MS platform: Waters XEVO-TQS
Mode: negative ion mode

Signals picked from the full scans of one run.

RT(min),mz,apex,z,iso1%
5.64,226.086,2.2e6,-,-
5.68,61.955,1.7e7,-,-
5.68,62.083,1.7e7,-,-
5.68,61.507,8.7e6,-,-
5.68,136.499,6.7e6,-,-
5.68,223.653,4.6e6,-,-
5.68,123.819,4.0e6,-,-
5.68,207.772,3.4e6,-,-
5.68,315.410,3.4e6,-,-
5.68,236.908,3.1e6,-,-
5.68,221.475,2.9e6,-,-
5.68,137.268,2.8e6,-,-
5.68,207.452,2.7e6,-,-
5.68,334.939,2.7e6,-,-
5.68,225.510,2.6e6,-,-
5.68,225.830,2.6e6,-,-
5.68,315.730,2.3e6,-,-
5.71,203.994,6.1e6,-,-
5.71,305.101,4.4e6,-,-
5.71,223.845,4.3e6,-,-
5.71,124.204,3.3e6,-,-
5.71,208.092,3.2e6,-,-
5.71,123.563,3.1e6,-,-
5.71,315.666,2.9e6,-,-
5.71,315.474,2.7e6,-,-
5.71,304.717,2.5e6,-,-
5.71,304.781,2.2e6,-,-
5.74,295.177,2.3e7,-,-
5.74,294.985,2.2e7,-,-
5.74,295.113,2.2e7,-,-
5.74,295.241,2.1e7,-,-
5.74,294.857,2.0e7,-,-
5.74,295.049,2.0e7,-,-
5.74,294.921,1.9e7,-,-
5.74,294.729,1.8e7,-,-
5.74,295.433,1.8e7,-,-
5.74,295.369,1.7e7,-,-
5.74,295.497,1.4e7,-,-
5.74,294.664,1.2e7,-,-
5.74,295.625,9.1e6,-,-
